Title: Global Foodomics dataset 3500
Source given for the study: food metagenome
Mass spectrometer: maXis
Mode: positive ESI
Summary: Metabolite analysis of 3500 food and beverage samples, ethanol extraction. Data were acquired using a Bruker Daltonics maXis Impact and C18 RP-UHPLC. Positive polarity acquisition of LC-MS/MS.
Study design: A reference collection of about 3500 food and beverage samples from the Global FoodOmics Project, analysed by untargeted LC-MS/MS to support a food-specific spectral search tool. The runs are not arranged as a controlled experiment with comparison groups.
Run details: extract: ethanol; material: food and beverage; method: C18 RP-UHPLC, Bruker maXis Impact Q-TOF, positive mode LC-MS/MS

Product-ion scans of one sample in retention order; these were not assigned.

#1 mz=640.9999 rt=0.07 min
peak_mz	rel. int.
318.488	183
602.020	1000

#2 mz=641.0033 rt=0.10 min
peak_mz	rel. int.
518.004	146
602.020	1000
622.034	188

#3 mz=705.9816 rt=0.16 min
peak_mz	rel. int.
582.021	55
602.027	232
603.032	48
644.011	1000
645.012	157
705.981	525

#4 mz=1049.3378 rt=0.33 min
peak_mz	rel. int.
163.060	10
281.070	24
362.097	155
363.099	14
365.106	1000
366.109	143
367.111	31
533.154	42
533.656	19

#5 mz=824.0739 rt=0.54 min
peak_mz	rel. int.
201.073	55
203.052	1000
204.056	73
205.065	179
365.104	447
366.110	60
643.951	46
644.012	600
645.015	97

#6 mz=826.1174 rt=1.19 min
peak_mz	rel. int.
146.061	49
159.091	18
188.071	355
189.073	33
203.052	99
204.055	16
205.069	18
205.096	110
206.101	38
249.062	14
365.116	12
540.015	22
621.960	14
622.029	1000
623.035	139
624.036	29
644.013	78
645.015	11

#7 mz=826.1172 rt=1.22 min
peak_mz	rel. int.
146.060	31
159.093	16
188.070	346
189.072	35
203.052	97
205.096	122
206.100	32
249.065	27
540.002	24
622.028	1000
623.032	202
624.028	32
644.012	46

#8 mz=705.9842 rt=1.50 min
peak_mz	rel. int.
602.016	172
644.012	1000
645.012	210
705.977	311

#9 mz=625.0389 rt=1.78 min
peak_mz	rel. int.
331.953	13
393.971	26
413.977	16
415.971	15
455.987	22
475.994	24
477.989	43
540.006	109
541.009	15
558.017	34
622.028	1000
623.032	168

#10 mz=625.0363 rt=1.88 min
peak_mz	rel. int.
331.953	12
393.971	25
413.977	15
415.973	15
455.988	19
475.994	25
477.990	44
540.006	108
541.010	14
558.017	36
622.029	1000
623.031	177

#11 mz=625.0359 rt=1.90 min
peak_mz	rel. int.
331.954	13
393.972	25
413.978	15
415.972	15
455.987	21
475.992	21
477.989	42
540.006	113
541.009	14
558.016	35
622.029	1000
623.032	174

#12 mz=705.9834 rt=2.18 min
peak_mz	rel. int.
135.008	44
602.018	261
644.009	1000
645.011	153
685.982	66
705.980	396

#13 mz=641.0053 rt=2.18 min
peak_mz	rel. int.
602.026	1000

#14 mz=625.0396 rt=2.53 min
peak_mz	rel. int.
331.954	11
351.960	11
393.971	25
413.976	13
415.973	15
455.987	19
475.995	24
477.989	42
540.006	109
541.008	15
558.018	36
622.029	1000
623.032	176

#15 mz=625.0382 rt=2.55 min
peak_mz	rel. int.
331.954	13
393.971	23
413.977	15
415.973	14
455.988	20
475.993	24
477.990	41
540.006	108
541.011	14
558.017	36
622.029	1000
623.032	171

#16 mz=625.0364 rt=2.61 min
peak_mz	rel. int.
331.955	13
393.972	23
413.977	12
415.974	14
455.988	18
475.994	26
477.990	39
540.006	111
541.008	13
558.016	37
622.029	1000
623.032	175

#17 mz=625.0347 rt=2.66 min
peak_mz	rel. int.
331.954	15
351.959	10
393.970	25
413.977	15
415.973	15
455.987	24
475.993	25
477.989	45
540.006	112
541.009	14
558.016	35
622.029	1000
623.032	174

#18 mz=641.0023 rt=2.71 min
peak_mz	rel. int.
602.023	1000

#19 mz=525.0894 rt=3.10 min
peak_mz	rel. int.
156.028	40
248.009	51
351.144	25
363.033	96
364.037	41
392.050	74
410.061	299
411.067	96
412.052	96
413.062	29
435.090	25
507.082	27
525.088	1000

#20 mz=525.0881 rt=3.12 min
peak_mz	rel. int.
156.028	39
194.934	31
248.008	39
250.008	29
351.141	148
352.144	30
363.035	109
364.040	42
392.048	87
410.009	29
410.061	381
411.069	105
412.059	170
435.097	47
525.088	1000

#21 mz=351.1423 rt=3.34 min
peak_mz	rel. int.
70.066	62
86.097	43
110.072	112
111.075	34
120.080	75
136.076	97
173.091	95
181.107	48
235.082	84
247.934	30
253.094	112
348.167	65
349.181	51
351.140	1000

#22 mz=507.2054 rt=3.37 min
peak_mz	rel. int.
331.173	1000
332.177	226
347.122	39
361.076	47
507.204	111

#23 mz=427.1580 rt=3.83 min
peak_mz	rel. int.
129.104	28
185.043	63
203.053	195
265.104	260
305.107	38
425.179	76
427.158	1000

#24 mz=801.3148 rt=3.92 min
peak_mz	rel. int.
347.094	35
389.106	160
391.213	126
415.079	57
433.094	664
434.100	38
435.110	33
705.984	47
757.324	186
758.333	68
759.325	53
801.317	1000

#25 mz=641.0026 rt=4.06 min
peak_mz	rel. int.
227.052	16
271.042	50
289.055	13
373.199	59
391.210	416
392.214	75
393.216	16
409.220	22
553.263	19
595.274	165
596.272	40
597.282	14
602.020	47
622.037	21
639.262	1000

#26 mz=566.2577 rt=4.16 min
peak_mz	rel. int.
193.121	11
271.061	12
342.996	11
344.183	24
345.185	14
360.999	11
506.237	850
507.241	257
508.242	44
566.257	1000

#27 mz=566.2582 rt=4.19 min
peak_mz	rel. int.
97.025	52
135.003	71
177.053	54
309.006	67
345.029	52
361.004	61
487.029	59
506.236	742
507.241	224
566.259	1000

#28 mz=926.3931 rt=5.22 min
peak_mz	rel. int.
225.070	63
251.081	139
269.093	1000
270.094	135
388.163	39
398.152	143
399.158	48
416.159	51
417.158	70
431.146	102
500.196	40
515.229	209
516.231	63
560.247	121
647.258	33
677.285	57
722.301	49
926.384	38

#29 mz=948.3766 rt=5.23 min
peak_mz	rel. int.
135.004	49
622.036	46
762.299	41
945.491	101
946.446	59
948.376	1000

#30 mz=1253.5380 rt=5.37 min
peak_mz	rel. int.
145.048	500
197.127	378
260.124	1000
423.354	365
530.282	339
1093.444	361
1251.189	661

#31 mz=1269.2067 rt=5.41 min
peak_mz	rel. int.
86.097	128
120.081	255
136.074	79
185.092	106
217.132	90
233.167	89
260.125	424
318.182	112
374.169	132
530.271	143
1247.538	110
1247.888	127
1248.208	108
1248.549	106
1248.877	85
1263.200	119
1263.871	95
1269.202	1000

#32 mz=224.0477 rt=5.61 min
peak_mz	rel. int.
128.049	72
129.056	34
137.016	19
164.026	1000
165.029	153
166.024	205
191.003	26
209.013	20
222.122	16

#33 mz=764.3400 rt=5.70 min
peak_mz	rel. int.
140.069	142
159.092	101
185.072	106
221.130	59
225.069	115
241.096	66
251.081	431
269.092	1000
270.096	304
388.170	71
398.149	109
416.165	89
417.158	159
500.199	59
515.232	173
518.201	57
644.008	63
666.273	75

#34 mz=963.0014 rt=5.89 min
peak_mz	rel. int.
70.065	54
129.054	134
147.063	67
158.962	49
233.189	49
331.100	125
423.369	71
441.373	99
442.375	68
445.132	50
489.121	116
500.254	80
507.133	1000
508.136	131
509.141	54
526.152	52
660.272	78

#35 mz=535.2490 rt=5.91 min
peak_mz	rel. int.
104.107	286
120.966	52
121.103	69
176.993	66
184.073	1000
185.076	64
203.178	57
258.110	70
481.087	136
500.248	56
518.320	153

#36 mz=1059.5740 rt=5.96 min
peak_mz	rel. int.
111.044	40
147.063	66
149.131	47
159.031	50
163.063	44
163.149	38
203.180	87
217.195	101
227.181	36
405.350	221
406.354	59
423.364	1000
424.367	317
425.367	59
441.371	76
581.380	43
599.391	136
600.397	83

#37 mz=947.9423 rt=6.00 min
peak_mz	rel. int.
86.097	291
159.030	146
247.206	115
331.102	139
360.162	124
423.361	232
424.369	254
425.369	113
441.375	349
442.369	386
507.129	1000
508.135	158
525.136	167
556.389	177
919.678	189
919.934	194
920.201	221
947.956	151

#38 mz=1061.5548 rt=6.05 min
peak_mz	rel. int.
129.055	48
141.017	65
147.066	66
159.029	61
177.163	39
189.165	62
203.178	50
217.195	50
257.228	43
405.349	152
406.357	66
423.362	1000
424.366	321
425.369	65
441.371	42
581.388	65
599.395	124
600.400	54

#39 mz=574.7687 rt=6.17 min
peak_mz	rel. int.
127.038	197
135.116	80
170.996	53
201.007	80
201.165	65
203.179	77
261.029	209
279.039	281
335.032	78
347.060	54
407.085	111
425.098	194
481.087	1000
482.092	146
483.090	54
541.103	74
563.262	191
563.762	127

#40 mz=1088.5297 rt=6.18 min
peak_mz	rel. int.
85.027	77
127.040	87
129.053	76
145.049	126
189.166	79
203.179	84
205.157	77
217.195	97
331.098	72
405.350	145
406.354	97
423.362	1000
424.367	359
425.370	94
507.131	587
508.133	126
599.390	115
963.465	74

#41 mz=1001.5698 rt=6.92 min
peak_mz	rel. int.
129.053	64
141.018	96
147.066	89
177.162	75
201.164	52
217.192	92
243.208	56
335.253	67
365.324	69
405.352	278
406.358	82
423.363	1000
424.365	291
441.378	49
581.386	74
582.386	79
599.387	77
600.386	61

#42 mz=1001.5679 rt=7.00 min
peak_mz	rel. int.
141.019	130
229.189	48
243.210	79
365.318	56
405.349	165
406.359	72
423.363	1000
424.367	257
425.380	49
454.289	61
467.392	42
498.251	51
581.382	90
599.392	130

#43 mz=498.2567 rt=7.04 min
peak_mz	rel. int.
86.096	36
104.107	222
105.110	12
125.000	50
166.063	16
184.073	1000
185.076	55
258.111	24
313.274	47
314.280	10
478.330	54
479.332	13
496.339	175

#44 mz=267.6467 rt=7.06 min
peak_mz	rel. int.
86.098	191
104.107	851
112.991	453
118.920	333
125.000	448
130.027	111
131.000	237
136.931	551
154.941	309
162.947	479
172.954	109
180.959	368
184.074	1000
192.956	225
198.969	251
210.966	264
216.974	124
228.979	183

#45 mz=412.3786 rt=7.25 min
peak_mz	rel. int.
102.090	72
123.115	54
184.073	45
255.233	665
256.233	122
272.261	140
281.133	96
312.290	1000
313.292	260
319.190	62
412.379	492

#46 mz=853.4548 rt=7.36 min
peak_mz	rel. int.
104.105	31
184.073	241
229.145	32
335.258	96
383.246	37
475.345	64
489.362	30
575.235	50
667.444	29
681.350	56
851.516	30
853.455	1000

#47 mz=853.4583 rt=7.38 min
peak_mz	rel. int.
184.073	373
475.341	39
489.357	30
575.236	88
576.235	39
681.348	59
691.410	24
853.455	1000

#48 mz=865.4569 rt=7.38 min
peak_mz	rel. int.
86.098	39
184.073	1000
185.075	41
383.238	22
603.535	17
605.552	43
681.345	86
862.534	42
863.524	131
865.457	864

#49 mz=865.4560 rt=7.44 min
peak_mz	rel. int.
184.073	1000
185.078	72
386.064	22
588.237	22
605.548	38
862.537	69
863.514	73
865.453	422

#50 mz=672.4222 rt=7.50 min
peak_mz	rel. int.
123.041	59
184.073	1000
185.077	84
426.325	52
533.385	239
534.384	66
629.399	52
672.418	88

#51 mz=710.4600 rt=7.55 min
peak_mz	rel. int.
184.073	1000
185.079	121
507.240	46
707.400	181
708.402	65

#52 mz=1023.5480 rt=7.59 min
peak_mz	rel. int.
184.075	122
347.096	78
363.093	140
547.236	88
824.450	168
827.404	77
839.430	77
879.422	74
897.451	116
898.449	84
921.476	111
937.482	99
938.483	107
977.505	149
978.508	91
1005.551	94
1021.525	77
1023.545	1000

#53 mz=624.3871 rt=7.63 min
peak_mz	rel. int.
331.954	13
351.961	10
393.972	25
413.978	14
415.973	17
455.987	20
475.994	22
477.989	42
540.007	115
541.010	16
558.017	36
622.029	1000

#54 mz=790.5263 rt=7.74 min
peak_mz	rel. int.
184.073	1000
185.075	60
277.215	46
283.021	115
491.374	181
492.377	79
531.402	85
533.381	93
603.536	52
605.549	360
606.555	132
607.558	45
613.484	159
614.491	84
631.491	54
632.498	48
787.498	36
787.615	45

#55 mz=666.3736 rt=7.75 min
peak_mz	rel. int.
120.967	125
124.999	50
164.006	127
184.073	1000
185.078	51
337.268	40
497.377	34
502.326	41
503.375	72
505.394	90
506.390	33
523.393	153
524.408	45
525.357	364
526.357	124
623.329	109
664.460	69
666.373	96

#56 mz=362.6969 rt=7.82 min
peak_mz	rel. int.
86.096	160
95.087	107
125.000	129
155.036	68
163.017	240
167.039	172
184.074	169
185.050	124
189.044	69
203.060	102
215.061	80
223.064	889
241.074	1000
242.080	155
259.086	446
260.087	67
319.195	90
337.206	126

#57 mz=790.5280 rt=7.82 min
peak_mz	rel. int.
184.073	1000
185.077	59
277.219	45
335.264	34
337.274	38
352.282	33
491.372	206
492.375	66
525.360	32
603.536	85
605.552	414
606.552	229
607.561	37
613.481	97
614.487	44
631.496	65
632.502	46
787.592	41

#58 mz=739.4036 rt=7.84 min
peak_mz	rel. int.
93.070	22
95.086	24
109.102	21
121.101	80
139.111	56
149.097	30
167.107	51
184.073	546
185.076	17
239.237	57
241.142	25
313.275	41
314.277	17
479.373	1000
480.377	346
481.381	53
681.371	17
737.494	33

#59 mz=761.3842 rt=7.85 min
peak_mz	rel. int.
86.097	17
124.999	23
184.073	1000
185.076	47
265.007	13
283.019	367
284.023	32
343.088	12
415.225	19
479.372	30
480.378	11
501.357	200
502.359	72
519.369	20
520.366	11
707.506	12
759.636	14
761.384	201

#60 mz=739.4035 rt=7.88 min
peak_mz	rel. int.
86.096	27
121.100	82
139.112	28
146.981	104
167.106	38
184.074	794
239.237	71
241.145	36
263.165	40
304.094	29
313.277	57
479.373	1000
480.377	297
481.377	70
524.250	43
539.374	29
681.378	65
682.377	34

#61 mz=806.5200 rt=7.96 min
peak_mz	rel. int.
146.981	86
184.073	1000
185.076	70
277.218	73
337.271	158
491.370	326
492.379	152
547.397	185
559.393	118
613.479	253
614.486	105
625.521	102
631.488	108
647.497	70
665.490	141
666.508	69
669.469	113
806.517	88

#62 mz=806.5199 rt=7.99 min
peak_mz	rel. int.
146.982	48
184.074	1000
185.076	82
241.146	53
313.271	93
337.275	96
385.190	51
479.378	85
491.374	217
492.378	58
529.391	59
545.384	55
547.392	52
548.405	49
613.482	129
629.481	79
663.482	72
665.501	58

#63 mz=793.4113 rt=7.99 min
peak_mz	rel. int.
123.117	23
146.981	23
184.073	1000
185.077	75
239.236	30
283.019	287
313.274	92
352.284	23
373.184	52
467.373	78
475.249	38
533.383	42
535.405	72
536.404	29
605.550	297
606.552	149
607.557	41
793.410	113

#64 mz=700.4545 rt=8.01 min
peak_mz	rel. int.
86.097	17
125.000	17
184.073	1000
185.076	64
186.079	11
425.179	10
519.294	17
700.453	103

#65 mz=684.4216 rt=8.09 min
peak_mz	rel. int.
86.097	43
121.101	13
146.982	231
149.099	15
164.991	14
184.073	71
369.109	34
478.329	19
479.373	33
480.379	11
501.357	1000
502.358	349
503.361	58
545.383	19
625.347	673
626.350	223
627.358	48
684.421	348

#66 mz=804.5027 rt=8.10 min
peak_mz	rel. int.
107.085	48
131.084	49
135.117	65
180.139	52
184.073	1000
261.224	50
317.248	86
335.259	88
352.152	78
392.183	63
489.356	73
529.388	115
595.471	302
596.477	69
611.466	124
612.368	54
612.468	73
652.398	61

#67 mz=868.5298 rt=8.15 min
peak_mz	rel. int.
86.097	163
146.981	246
184.073	662
304.093	170
445.260	316
540.239	158
569.243	231
579.364	219
597.375	421
667.425	169
692.354	220
693.359	153
721.370	386
722.368	184
780.442	1000
781.442	354
809.453	155
868.530	562

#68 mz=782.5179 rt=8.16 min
peak_mz	rel. int.
146.982	66
184.073	1000
277.215	62
313.272	106
351.250	51
352.154	56
467.373	160
507.401	161
508.410	57
523.398	66
589.484	174
590.484	96
598.551	122
623.490	141
624.495	64
641.497	64
643.455	74
722.547	101

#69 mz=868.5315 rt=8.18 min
peak_mz	rel. int.
86.097	215
146.981	367
184.074	1000
245.018	137
445.258	275
557.344	137
569.248	154
579.359	159
597.378	379
598.373	134
652.322	161
667.443	196
692.353	157
721.370	167
780.440	507
781.443	374
866.523	140
868.526	584

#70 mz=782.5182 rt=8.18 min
peak_mz	rel. int.
86.097	53
146.982	88
184.073	1000
277.217	69
313.275	72
467.375	133
468.377	62
523.401	90
535.398	43
589.479	116
590.488	60
598.552	102
607.489	44
611.467	81
623.489	73
641.492	54
722.541	99
723.491	45

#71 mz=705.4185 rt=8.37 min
peak_mz	rel. int.
86.097	28
95.084	11
124.999	19
184.073	1000
185.076	78
186.078	25
195.003	13
425.184	44
506.456	12
521.312	70
522.308	16
533.381	22
561.412	10
702.466	64
703.469	36
705.418	520

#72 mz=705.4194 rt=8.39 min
peak_mz	rel. int.
86.099	29
125.001	31
184.073	1000
185.077	92
186.078	29
195.001	17
425.179	121
426.183	18
506.453	42
521.309	78
522.314	24
561.420	18
562.407	18
563.431	22
600.362	18
702.470	58
703.473	48
705.419	952

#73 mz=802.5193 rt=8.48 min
peak_mz	rel. int.
109.100	21
146.981	31
184.073	1000
185.077	132
186.077	40
337.271	24
491.370	55
531.406	21
532.400	19
541.386	20
543.417	44
557.417	29
561.412	24
625.452	24
625.519	20
661.505	24
800.621	33
802.521	101

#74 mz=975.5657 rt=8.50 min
peak_mz	rel. int.
184.073	19
227.124	5
335.254	8
336.263	6
681.346	38
682.350	8
697.337	17
698.340	7
813.519	7
814.517	6
975.566	1000
